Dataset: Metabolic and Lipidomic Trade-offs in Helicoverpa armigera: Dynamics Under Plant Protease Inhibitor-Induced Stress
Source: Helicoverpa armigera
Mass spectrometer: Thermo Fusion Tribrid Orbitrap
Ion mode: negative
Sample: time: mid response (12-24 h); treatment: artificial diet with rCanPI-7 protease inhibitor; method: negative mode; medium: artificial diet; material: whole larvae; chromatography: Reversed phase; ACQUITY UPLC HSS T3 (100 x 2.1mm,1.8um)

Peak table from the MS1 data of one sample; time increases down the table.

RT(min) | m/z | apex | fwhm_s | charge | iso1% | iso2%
17.65 | 1131.764 | 1.1e4 | 13 | - | - | -
17.65 | 1097.272 | 9.5e3 | 22 | - | - | -
17.68 | 1020.790 | 4.7e4 | 24 | 1 | 72 | 23
17.68 | 953.801 | 3.2e4 | 38 | 1 | 39 | -
17.68 | 1151.751 | 2.1e4 | 31 | 1 | 90 | 43
17.68 | 885.316 | 1.7e4 | 47 | - | - | -
17.68 | 625.865 | 1.2e4 | 13 | - | - | -
17.68 | 1029.284 | 1.1e4 | 23 | - | - | -
17.68 | 707.846 | 1.1e4 | 24 | - | - | -
17.71 | 884.815 | 5.3e4 | 29 | 1 | 72 | -
17.71 | 1191.758 | 3.6e4 | 25 | - | - | -
17.71 | 653.374 | 1.4e4 | 20 | - | - | -
17.71 | 588.927 | 1.3e4 | 13 | - | - | -
17.71 | 520.934 | 1.3e4 | 11 | - | - | -
17.71 | 452.943 | 1.3e4 | 68 | - | - | -
17.71 | 747.839 | 1.1e4 | 16 | - | - | -
17.74 | 1123.771 | 3.9e4 | 24 | - | - | -
17.74 | 1055.286 | 2.0e4 | 25 | - | - | -
17.74 | 1097.766 | 1.6e4 | 16 | - | - | -
17.77 | 953.304 | 1.8e4 | 27 | - | - | -
17.77 | 1013.469 | 1.7e4 | 11 | - | - | -
17.77 | 549.892 | 1.3e4 | 20 | - | - | -
17.77 | 931.017 | 1.2e4 | 16 | - | - | -
17.80 | 1096.766 | 1.4e4 | 15 | - | - | -
17.80 | 1000.305 | 1.4e4 | 40 | - | - | -
17.83 | 827.946 | 1.5e4 | 11 | - | - | -
17.86 | 316.940 | 1.0e4 | 9 | - | - | -
